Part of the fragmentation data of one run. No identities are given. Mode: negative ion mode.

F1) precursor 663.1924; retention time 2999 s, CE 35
mz:619.180, int:999
mz:645.174, int:369
mz:545.219, int:292
mz:605.360, int:80
mz:620.959, int:64
mz:563.155, int:64
mz:506.186, int:47
mz:602.770, int:34
mz:617.388, int:25
mz:327.051, int:21
mz:283.270, int:16
mz:393.155, int:16
mz:311.910, int:15
mz:634.832, int:12
mz:591.243, int:10

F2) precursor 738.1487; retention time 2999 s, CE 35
mz:650.023, int:999
mz:648.180, int:133
mz:561.294, int:40
mz:720.420, int:36
mz:693.295, int:35
mz:694.422, int:29
mz:647.417, int:26
mz:607.308, int:21
mz:719.356, int:20
mz:541.203, int:16
mz:455.200, int:16
mz:376.226, int:15
mz:676.415, int:11
mz:562.312, int:11
mz:576.152, int:10
mz:590.320, int:10

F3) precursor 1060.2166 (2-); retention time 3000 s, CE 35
mz:999.358, int:999
mz:406.688, int:975
mz:1042.146, int:869
mz:434.589, int:846
mz:1028.341, int:792
mz:1016.222, int:716
mz:423.182, int:673
mz:883.641, int:672
mz:605.259, int:651
mz:775.119, int:533
mz:800.038, int:486
mz:1015.393, int:405
mz:1017.583, int:330
mz:645.269, int:307
mz:587.007, int:284
mz:880.369, int:238
mz:1024.305, int:237

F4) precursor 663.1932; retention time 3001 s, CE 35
mz:619.197, int:999
mz:645.135, int:320
mz:545.195, int:130
mz:563.209, int:61
mz:605.221, int:47
mz:603.199, int:20

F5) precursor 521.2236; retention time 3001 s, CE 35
mz:479.241, int:999
mz:417.324, int:986
mz:461.186, int:778
mz:359.319, int:412
mz:303.126, int:312
mz:503.196, int:298
mz:435.320, int:152
mz:175.001, int:121
mz:399.160, int:94
mz:358.421, int:70
mz:459.206, int:69
mz:157.087, int:68
mz:403.197, int:62
mz:475.158, int:58
mz:485.230, int:57
mz:445.262, int:44
mz:345.186, int:38
mz:441.293, int:24
mz:389.245, int:23
mz:506.290, int:20
mz:477.205, int:18
mz:502.159, int:17

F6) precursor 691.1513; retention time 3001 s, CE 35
mz:647.228, int:999
mz:563.357, int:263
mz:515.397, int:252
mz:545.605, int:187
mz:526.969, int:158
mz:547.152, int:150
mz:630.786, int:139
mz:673.304, int:135
mz:395.271, int:130
mz:645.336, int:126
mz:439.163, int:125
mz:546.338, int:112
mz:672.593, int:99
mz:486.867, int:99
mz:482.872, int:85
mz:635.014, int:75
mz:649.285, int:73
mz:501.258, int:57
mz:523.340, int:50
mz:643.459, int:50
mz:567.556, int:50
mz:527.892, int:48

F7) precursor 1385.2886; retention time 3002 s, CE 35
mz:947.765, int:999
mz:1300.153, int:768
mz:1353.455, int:464
mz:986.250, int:428
mz:1209.427, int:427

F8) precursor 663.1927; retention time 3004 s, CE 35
mz:620.116, int:999
mz:646.113, int:410
mz:546.218, int:225
mz:563.992, int:45
mz:606.589, int:40
mz:445.369, int:32
mz:447.493, int:32
mz:603.398, int:28
mz:622.256, int:26
mz:545.050, int:25
mz:473.395, int:23
mz:535.643, int:22
mz:532.209, int:20
mz:483.221, int:18
mz:621.000, int:18
mz:309.265, int:17
mz:488.682, int:16
mz:515.414, int:16
mz:647.122, int:15
mz:604.114, int:10

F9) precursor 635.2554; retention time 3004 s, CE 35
mz:299.070, int:999
mz:491.344, int:658
mz:533.239, int:389
mz:575.134, int:326
mz:593.229, int:303
mz:284.074, int:239
mz:573.412, int:83
mz:473.220, int:49
mz:341.113, int:39
mz:503.195, int:34
mz:617.257, int:21
mz:285.118, int:14
mz:489.201, int:12
mz:591.431, int:11
mz:440.998, int:10

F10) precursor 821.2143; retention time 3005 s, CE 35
mz:777.125, int:999

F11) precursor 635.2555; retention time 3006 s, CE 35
mz:299.112, int:999
mz:491.260, int:624
mz:533.275, int:383
mz:575.207, int:322
mz:593.125, int:294
mz:284.084, int:203
mz:573.312, int:77
mz:341.150, int:54
mz:473.214, int:47
mz:503.165, int:34
mz:617.270, int:24
mz:285.106, int:11

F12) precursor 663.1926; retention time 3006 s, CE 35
mz:620.255, int:999
mz:646.183, int:400
mz:619.305, int:128
mz:546.191, int:103
mz:564.182, int:72
mz:605.657, int:14
mz:456.294, int:13
mz:545.227, int:12
mz:606.326, int:10

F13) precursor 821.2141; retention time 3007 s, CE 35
mz:777.144, int:999

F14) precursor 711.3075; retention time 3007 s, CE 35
mz:667.425, int:999
mz:535.479, int:939
mz:533.896, int:521
mz:534.751, int:432
mz:693.284, int:422
mz:650.459, int:387
mz:668.577, int:183
mz:517.406, int:152
mz:605.153, int:138
mz:506.874, int:134
mz:676.411, int:133
mz:481.325, int:124
mz:428.903, int:120
mz:477.941, int:113
mz:681.506, int:110
mz:674.155, int:91
mz:503.151, int:84
mz:648.250, int:76
mz:399.030, int:76
mz:549.383, int:69
mz:606.974, int:66
mz:295.294, int:62

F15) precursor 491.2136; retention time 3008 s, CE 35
mz:287.033, int:999
mz:445.329, int:712
mz:473.191, int:701
mz:431.360, int:504
mz:449.439, int:323
mz:175.091, int:130
mz:286.083, int:127
mz:173.114, int:121
mz:373.273, int:115
mz:455.266, int:107
mz:329.253, int:91
mz:448.832, int:89
mz:151.010, int:74
mz:285.119, int:73
mz:157.053, int:57
mz:430.745, int:47
mz:447.352, int:44
mz:192.958, int:33
mz:337.006, int:33
mz:411.214, int:30
mz:334.925, int:28
mz:330.973, int:27

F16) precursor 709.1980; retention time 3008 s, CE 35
mz:533.376, int:999
mz:532.497, int:146
mz:667.156, int:99
mz:690.295, int:99
mz:647.593, int:69
mz:649.582, int:67
mz:648.722, int:64
mz:691.361, int:58
mz:415.455, int:54
mz:417.881, int:47
mz:485.257, int:38
mz:554.547, int:36
mz:550.514, int:33
mz:431.821, int:27
mz:345.110, int:24
mz:559.527, int:23
mz:473.423, int:23
mz:283.306, int:22
mz:285.171, int:21
mz:567.536, int:21
mz:587.333, int:20
mz:667.894, int:19

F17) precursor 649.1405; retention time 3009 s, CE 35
mz:589.243, int:999
mz:607.219, int:774
mz:588.345, int:219
mz:606.358, int:153
mz:473.269, int:69
mz:587.124, int:64
mz:605.188, int:42
mz:546.985, int:29
mz:631.315, int:27
mz:565.259, int:17
mz:545.403, int:12

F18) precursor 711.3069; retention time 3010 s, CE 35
mz:667.351, int:999
mz:535.373, int:275
mz:534.613, int:187
mz:651.412, int:167
mz:693.457, int:144
mz:650.222, int:134
mz:634.808, int:118
mz:517.314, int:116
mz:441.267, int:111
mz:447.224, int:110
mz:648.846, int:105
mz:579.510, int:101
mz:495.234, int:79
mz:692.106, int:75
mz:681.559, int:73
mz:631.729, int:67
mz:618.981, int:61
mz:623.243, int:54
mz:365.196, int:51
mz:647.423, int:51
mz:669.215, int:47
mz:549.384, int:41

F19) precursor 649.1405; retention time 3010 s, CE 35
mz:633.093, int:999
mz:609.054, int:606
mz:474.361, int:419
mz:527.159, int:345
mz:519.349, int:276
mz:489.352, int:250
mz:591.336, int:247
mz:607.508, int:217
mz:629.884, int:185
mz:590.417, int:170
mz:606.606, int:160
mz:614.198, int:152
mz:315.029, int:136
mz:571.453, int:123
mz:488.297, int:119
mz:605.786, int:109
mz:525.289, int:105
mz:622.594, int:100
mz:508.915, int:95
mz:423.323, int:95
mz:588.683, int:94
mz:569.309, int:91

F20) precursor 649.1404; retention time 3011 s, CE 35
mz:589.220, int:999
mz:607.173, int:933
mz:588.357, int:436
mz:606.245, int:298
mz:587.162, int:92
mz:605.132, int:72
mz:473.433, int:43
mz:547.178, int:23
mz:631.327, int:21
mz:487.493, int:17
mz:630.440, int:10

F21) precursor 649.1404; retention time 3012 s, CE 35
mz:473.427, int:999
mz:590.210, int:807
mz:608.263, int:562
mz:631.357, int:503
mz:589.184, int:321
mz:487.383, int:279
mz:632.470, int:269
mz:587.328, int:188
mz:606.271, int:186
mz:492.417, int:170
mz:474.228, int:167
mz:588.267, int:163
mz:604.266, int:96
mz:505.538, int:80
mz:607.270, int:75
mz:503.736, int:63
mz:529.726, int:62
mz:548.532, int:57
mz:563.331, int:54
mz:620.603, int:49
mz:493.710, int:47
mz:311.312, int:44

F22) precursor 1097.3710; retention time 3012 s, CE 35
mz:921.385, int:999
mz:1053.385, int:368
mz:563.485, int:167
mz:1067.338, int:159
mz:489.528, int:128
mz:605.268, int:119
mz:1079.138, int:93
mz:399.321, int:70
mz:757.210, int:53
mz:919.540, int:53
mz:1055.658, int:48
mz:1079.971, int:45
mz:745.120, int:37
mz:881.583, int:37
mz:543.055, int:31
mz:1075.545, int:29

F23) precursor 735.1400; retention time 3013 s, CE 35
mz:647.097, int:999
mz:690.990, int:22
mz:587.296, int:13
mz:690.214, int:13

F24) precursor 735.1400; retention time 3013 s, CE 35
mz:559.396, int:999
mz:691.299, int:959
mz:649.219, int:776
mz:675.190, int:701
mz:648.153, int:620
mz:718.461, int:579
mz:650.375, int:425
mz:705.372, int:418
mz:706.278, int:404
mz:717.289, int:340
mz:558.470, int:323
mz:676.417, int:313
mz:673.751, int:311
mz:563.099, int:276
mz:646.042, int:249
mz:579.229, int:243
mz:515.587, int:238
mz:491.039, int:236
mz:614.372, int:223
mz:704.494, int:216
mz:285.306, int:208
mz:645.243, int:207

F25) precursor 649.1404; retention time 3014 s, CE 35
mz:608.256, int:999
mz:590.321, int:791
mz:473.304, int:543
mz:631.412, int:359
mz:607.544, int:356
mz:487.430, int:287
mz:589.234, int:221
mz:588.157, int:130
mz:586.992, int:122
mz:622.642, int:89
mz:606.335, int:83
mz:505.408, int:74
mz:343.343, int:72
mz:493.480, int:70
mz:474.404, int:63
mz:632.407, int:58
mz:517.785, int:54
mz:313.233, int:45
mz:577.866, int:34
mz:465.190, int:32
mz:613.524, int:30
mz:335.150, int:27

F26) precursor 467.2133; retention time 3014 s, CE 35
mz:449.236, int:999
mz:407.207, int:738
mz:291.169, int:637
mz:175.005, int:328
mz:405.187, int:225
mz:161.051, int:224
mz:349.253, int:127
mz:156.926, int:66
mz:423.146, int:66
mz:387.378, int:58
mz:159.004, int:49
mz:361.244, int:44
mz:431.114, int:37
mz:421.379, int:35
mz:331.403, int:34
mz:337.174, int:19
mz:296.985, int:14
mz:225.104, int:11

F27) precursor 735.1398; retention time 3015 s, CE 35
mz:647.159, int:999
mz:691.031, int:30
mz:605.216, int:13
mz:690.352, int:11
mz:563.193, int:10

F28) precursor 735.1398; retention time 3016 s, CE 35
mz:648.188, int:999
mz:649.365, int:693
mz:691.288, int:462
mz:717.328, int:331
mz:559.395, int:323
mz:718.305, int:247
mz:563.200, int:220
mz:692.426, int:152
mz:604.431, int:142
mz:546.124, int:105
mz:560.306, int:100
mz:564.117, int:83
mz:699.412, int:82
mz:519.098, int:79
mz:647.219, int:78
mz:562.553, int:77
mz:615.993, int:74
mz:439.145, int:73
mz:558.254, int:73
mz:688.086, int:72
mz:650.153, int:72
mz:345.287, int:70

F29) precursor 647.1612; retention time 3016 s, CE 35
mz:605.160, int:999
mz:587.224, int:720
mz:563.229, int:19
mz:269.151, int:13

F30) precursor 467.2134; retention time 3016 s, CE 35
mz:449.238, int:999
mz:291.245, int:849
mz:407.290, int:462
mz:174.995, int:392
mz:405.331, int:287
mz:349.224, int:192
mz:161.002, int:157
mz:431.139, int:118
mz:387.327, int:96
mz:156.853, int:80
mz:423.398, int:64
mz:421.449, int:53
mz:331.202, int:49
mz:173.016, int:40
mz:406.681, int:28
mz:439.379, int:26
mz:329.177, int:25
mz:303.821, int:23
mz:137.863, int:21
mz:146.948, int:16
mz:267.074, int:16
mz:155.070, int:13

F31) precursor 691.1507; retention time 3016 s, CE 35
mz:590.301, int:999
mz:589.426, int:303
mz:647.278, int:190
mz:646.149, int:60
mz:545.227, int:60
mz:563.199, int:54
mz:673.260, int:53
mz:672.183, int:44
mz:648.437, int:41
mz:514.246, int:34
mz:649.366, int:21
mz:449.267, int:21
mz:657.286, int:18
mz:291.264, int:17
mz:337.013, int:16
mz:572.413, int:16
mz:571.447, int:15
mz:560.124, int:15
mz:447.026, int:14
mz:471.199, int:14
mz:619.084, int:13
mz:601.242, int:13

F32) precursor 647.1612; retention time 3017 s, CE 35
mz:605.226, int:999
mz:587.252, int:698
mz:563.266, int:19
mz:269.221, int:12

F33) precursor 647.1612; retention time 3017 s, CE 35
mz:606.172, int:999
mz:588.248, int:783
mz:587.339, int:738
mz:605.212, int:670
mz:564.197, int:13
mz:269.199, int:12
mz:563.308, int:11

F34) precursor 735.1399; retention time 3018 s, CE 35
mz:649.149, int:999
mz:561.288, int:126
mz:647.108, int:108
mz:648.021, int:93
mz:719.008, int:92
mz:692.865, int:81
mz:650.410, int:46
mz:676.840, int:33
mz:693.476, int:32
mz:615.255, int:27
mz:675.678, int:21
mz:548.993, int:19
mz:695.349, int:18
mz:593.147, int:18
mz:659.268, int:17
mz:563.234, int:17
mz:700.289, int:15
mz:651.425, int:14
mz:616.830, int:14
mz:564.372, int:13
mz:547.131, int:12
mz:701.280, int:11

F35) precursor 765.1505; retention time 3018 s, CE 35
mz:519.250, int:999
mz:679.308, int:967
mz:747.346, int:786
mz:675.452, int:699
mz:721.251, int:659
mz:619.327, int:533
mz:703.039, int:430
mz:417.275, int:359
mz:561.283, int:349
mz:677.206, int:336
mz:589.183, int:306
mz:746.399, int:290
mz:674.358, int:199
mz:717.242, int:180
mz:703.667, int:161
mz:729.459, int:150
mz:720.278, int:123
mz:507.251, int:122
mz:603.102, int:119
mz:705.139, int:118
mz:488.763, int:106
mz:399.301, int:102

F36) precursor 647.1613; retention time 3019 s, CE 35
mz:606.241, int:999
mz:588.203, int:900
mz:605.204, int:779
mz:587.226, int:739
mz:269.173, int:15
mz:564.247, int:13
mz:563.238, int:11

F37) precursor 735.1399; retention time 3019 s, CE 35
mz:649.335, int:999
mz:648.684, int:654
mz:561.364, int:152
mz:647.257, int:140
mz:719.302, int:83
mz:692.370, int:66
mz:607.005, int:60
mz:564.104, int:54
mz:676.463, int:41
mz:560.688, int:41
mz:718.318, int:40
mz:646.545, int:36
mz:650.411, int:35
mz:707.452, int:33
mz:706.769, int:29
mz:693.305, int:28
mz:700.596, int:27
mz:651.388, int:27
mz:563.282, int:25
mz:674.217, int:24
mz:559.427, int:24
mz:675.570, int:23

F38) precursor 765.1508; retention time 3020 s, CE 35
mz:721.398, int:999
mz:747.434, int:977
mz:679.244, int:975
mz:519.254, int:749
mz:417.028, int:739
mz:703.547, int:665
mz:677.176, int:658
mz:675.335, int:634
mz:619.306, int:593
mz:561.281, int:333
mz:746.310, int:269
mz:507.295, int:256
mz:489.052, int:246
mz:589.292, int:245
mz:720.716, int:214
mz:662.703, int:197
mz:729.269, int:179
mz:705.304, int:171
mz:702.758, int:147
mz:661.176, int:121
mz:573.577, int:116
mz:457.264, int:98

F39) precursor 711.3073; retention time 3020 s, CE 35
mz:535.280, int:999
mz:651.311, int:676
mz:693.305, int:509
mz:668.389, int:324
mz:536.429, int:318
mz:680.151, int:303
mz:587.295, int:226
mz:493.251, int:212
mz:652.442, int:204
mz:529.467, int:193
mz:650.374, int:182
mz:680.973, int:162
mz:508.307, int:125
mz:299.134, int:102
mz:372.418, int:98
mz:669.288, int:80
mz:553.514, int:75
mz:532.494, int:69
mz:518.295, int:58
mz:683.152, int:58
mz:588.524, int:53
mz:538.518, int:52

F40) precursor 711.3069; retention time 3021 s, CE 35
mz:668.068, int:999
mz:694.083, int:937
mz:535.530, int:921
mz:651.356, int:470
mz:669.382, int:324
mz:652.243, int:252
mz:620.146, int:213
mz:680.276, int:199
mz:536.416, int:160
mz:217.905, int:151
mz:630.402, int:144
mz:501.331, int:130
mz:508.325, int:127
mz:662.398, int:122
mz:650.165, int:109
mz:649.257, int:109
mz:395.974, int:73
mz:488.048, int:66
mz:537.400, int:63
mz:373.338, int:45
mz:682.048, int:45
mz:429.219, int:44

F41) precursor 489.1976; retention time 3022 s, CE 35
mz:285.096, int:999
mz:443.316, int:193
mz:284.147, int:170
mz:429.168, int:48
mz:447.110, int:27
mz:471.302, int:18
mz:283.065, int:17
mz:255.260, int:14
mz:327.195, int:13
mz:445.324, int:10

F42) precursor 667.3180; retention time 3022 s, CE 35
mz:491.285, int:999
mz:649.264, int:227
mz:449.291, int:221
mz:431.384, int:155
mz:563.355, int:101
mz:605.374, int:91
mz:623.430, int:45
mz:545.331, int:39
mz:607.279, int:34
mz:287.286, int:21
mz:581.329, int:20
mz:587.315, int:18
mz:473.384, int:13
mz:622.415, int:12
mz:631.203, int:12
mz:505.431, int:11

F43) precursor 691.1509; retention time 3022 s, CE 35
mz:515.231, int:999
mz:647.569, int:625
mz:590.634, int:404
mz:591.518, int:323
mz:564.215, int:276
mz:672.809, int:253
mz:631.243, int:205
mz:563.103, int:198
mz:673.443, int:195
mz:545.279, int:163
mz:648.393, int:153
mz:516.106, int:134
mz:422.119, int:130
mz:630.125, int:108
mz:641.607, int:94
mz:585.162, int:86
mz:655.591, int:85
mz:629.290, int:80
mz:675.140, int:79
mz:650.520, int:71
mz:573.207, int:69
mz:320.128, int:67

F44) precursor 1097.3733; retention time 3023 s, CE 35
mz:921.619, int:999
mz:920.638, int:339
mz:509.210, int:228
mz:1053.344, int:207
mz:919.632, int:122
mz:562.941, int:113
mz:546.189, int:86
mz:837.760, int:82
mz:587.184, int:78
mz:727.470, int:62
mz:788.516, int:54
mz:1019.483, int:53
mz:463.131, int:47
mz:953.048, int:47
mz:489.303, int:43
mz:911.017, int:43
mz:772.730, int:40
mz:605.904, int:30
mz:1033.357, int:27
mz:607.137, int:25
mz:759.801, int:25
mz:766.967, int:21

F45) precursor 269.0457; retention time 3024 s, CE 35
mz:269.043, int:999
mz:225.055, int:453
mz:197.105, int:158
mz:183.001, int:94
mz:149.028, int:93
mz:227.131, int:89
mz:181.104, int:88
mz:201.061, int:85
mz:224.021, int:84
mz:151.008, int:75
mz:226.208, int:51
mz:241.094, int:42
mz:169.108, int:42
mz:196.116, int:38
mz:159.012, int:36
mz:117.035, int:35
mz:199.012, int:23
mz:198.034, int:23
mz:180.119, int:18
mz:209.975, int:15
mz:120.921, int:13
mz:106.982, int:13

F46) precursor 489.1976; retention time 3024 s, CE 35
mz:285.092, int:999
mz:443.277, int:190
mz:284.062, int:121
mz:429.055, int:35
mz:447.161, int:31
mz:327.149, int:16
mz:471.306, int:16
mz:257.106, int:10

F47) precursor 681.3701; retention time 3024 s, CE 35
mz:663.363, int:999
mz:505.452, int:559
mz:621.271, int:316
mz:343.415, int:243
mz:649.248, int:238
mz:648.138, int:172
mz:651.514, int:141
mz:662.471, int:112
mz:601.348, int:96
mz:645.288, int:90
mz:650.879, int:61
mz:620.222, int:60
mz:563.313, int:54
mz:545.396, int:49
mz:313.264, int:45
mz:637.181, int:44
mz:575.212, int:34
mz:604.254, int:31
mz:591.456, int:30
mz:589.096, int:28
mz:337.293, int:25
mz:636.272, int:24

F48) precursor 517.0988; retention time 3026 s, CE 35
mz:473.134, int:999
mz:489.125, int:415
mz:473.848, int:393
mz:457.396, int:360
mz:499.272, int:352
mz:487.259, int:281
mz:471.400, int:273
mz:384.904, int:208
mz:498.555, int:166
mz:455.333, int:147
mz:475.439, int:143
mz:163.056, int:141
mz:408.154, int:125
mz:405.166, int:112
mz:291.163, int:110
mz:293.137, int:105
mz:218.970, int:102
mz:269.184, int:88
mz:369.306, int:86
mz:481.149, int:77
mz:429.144, int:75
mz:450.526, int:73

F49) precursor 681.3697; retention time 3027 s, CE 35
mz:663.524, int:999
mz:505.449, int:658
mz:662.889, int:362
mz:343.315, int:294
mz:621.402, int:254
mz:648.250, int:179
mz:645.443, int:153
mz:651.461, int:152
mz:649.245, int:120
mz:545.428, int:95
mz:313.249, int:87
mz:604.279, int:85
mz:619.385, int:82
mz:637.353, int:72
mz:620.398, int:72
mz:601.393, int:72
mz:563.294, int:59
mz:504.772, int:49
mz:487.508, int:44
mz:575.429, int:43
mz:475.178, int:40
mz:609.398, int:29

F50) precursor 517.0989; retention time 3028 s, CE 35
mz:269.177, int:999
mz:499.284, int:743
mz:457.394, int:583
mz:473.163, int:577
mz:475.401, int:470
mz:355.283, int:401
mz:431.202, int:240
mz:502.714, int:154
mz:230.959, int:153
mz:415.469, int:150
mz:162.993, int:148
mz:471.408, int:141
mz:261.188, int:126
mz:337.294, int:123
mz:487.121, int:108
mz:472.507, int:103
mz:385.238, int:92
mz:387.413, int:92
mz:434.448, int:81
mz:443.539, int:73
mz:371.249, int:62
mz:296.947, int:62

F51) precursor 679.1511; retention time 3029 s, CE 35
mz:618.229, int:999
mz:637.354, int:931
mz:635.403, int:659
mz:619.326, int:603
mz:636.208, int:598
mz:661.469, int:484
mz:646.716, int:434
mz:517.336, int:335
mz:660.248, int:321
mz:599.305, int:275
mz:634.796, int:258
mz:405.335, int:221
mz:341.077, int:209
mz:631.262, int:181
mz:606.616, int:155
mz:503.195, int:153
mz:362.364, int:131
mz:645.607, int:127
mz:419.186, int:126
mz:589.403, int:126
mz:616.899, int:125
mz:568.155, int:122

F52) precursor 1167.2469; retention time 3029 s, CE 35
mz:605.146, int:999
mz:648.764, int:89
mz:1149.196, int:50
mz:472.964, int:34
mz:889.512, int:34
mz:1122.660, int:33
mz:987.272, int:18
mz:957.322, int:14
mz:1107.511, int:12
mz:563.279, int:12
mz:605.761, int:11

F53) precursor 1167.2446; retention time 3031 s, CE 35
mz:605.201, int:999
mz:648.635, int:129
mz:473.335, int:59
mz:991.544, int:43
mz:692.398, int:33
mz:563.265, int:30
mz:604.484, int:30
mz:768.554, int:27
mz:970.119, int:16
mz:1009.428, int:15
mz:1081.119, int:12
mz:1002.941, int:12
mz:545.145, int:11

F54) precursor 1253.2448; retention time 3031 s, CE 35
mz:615.978, int:999
mz:1095.719, int:705
mz:1235.137, int:508
mz:473.912, int:308
mz:1234.273, int:133

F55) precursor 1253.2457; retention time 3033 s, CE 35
mz:943.379, int:999
mz:1235.523, int:448
mz:1221.666, int:311
mz:1164.302, int:288
mz:733.357, int:266

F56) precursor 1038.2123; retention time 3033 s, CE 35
mz:475.126, int:999
mz:474.129, int:850
mz:473.181, int:530
mz:476.192, int:483
mz:993.359, int:142
mz:1019.226, int:87
mz:563.328, int:62
mz:994.391, int:60
mz:862.439, int:44
mz:471.293, int:40
mz:951.409, int:32
mz:456.275, int:30
mz:741.321, int:30
mz:842.978, int:29
mz:949.502, int:28
mz:861.463, int:28
mz:735.809, int:24
mz:903.354, int:23
mz:950.728, int:21
mz:545.111, int:21
mz:781.229, int:20
mz:432.433, int:19

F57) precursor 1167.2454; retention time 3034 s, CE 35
mz:605.261, int:999
mz:606.196, int:921
mz:563.491, int:130
mz:1123.156, int:97
mz:649.277, int:59
mz:1106.353, int:55
mz:765.076, int:46
mz:1078.255, int:43
mz:470.310, int:40
mz:424.367, int:40
mz:621.319, int:37
mz:969.264, int:35
mz:1079.769, int:35
mz:1149.546, int:35
mz:611.250, int:32
mz:421.930, int:32
mz:991.567, int:30
mz:456.174, int:27

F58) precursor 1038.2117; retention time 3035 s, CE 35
mz:474.183, int:999
mz:473.157, int:660
mz:475.178, int:622
mz:476.258, int:352
mz:993.112, int:158
mz:949.558, int:82
mz:432.194, int:35
mz:1020.341, int:33
mz:431.173, int:28
mz:1019.447, int:25
mz:776.445, int:23
mz:951.383, int:20
mz:314.132, int:19
mz:518.780, int:18
mz:993.849, int:17
mz:950.371, int:17
mz:414.148, int:17
mz:711.457, int:15
mz:415.077, int:13
mz:977.418, int:13
mz:390.246, int:13
mz:637.514, int:12

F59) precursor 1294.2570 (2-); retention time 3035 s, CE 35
mz:1132.451, int:999
mz:1249.872, int:770
mz:1240.214, int:695
mz:1250.537, int:485
mz:1226.193, int:163

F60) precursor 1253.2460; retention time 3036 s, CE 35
mz:1217.289, int:999
mz:1102.132, int:764
mz:1107.289, int:527
mz:1077.193, int:464
mz:782.534, int:431
mz:622.378, int:428
mz:1235.983, int:229
mz:932.463, int:182
mz:736.297, int:175

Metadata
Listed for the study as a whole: Petroselinum crispum, blank sample
MS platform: LTQ-FT (Thermo Fisher Scientific)
Sample: organism: Petroselinum crispum; cultivar: Paramount; tissue: shoot; treatment: greenhouse grown, 15N labeled
Project: LC-MS analysis of parsley
Repository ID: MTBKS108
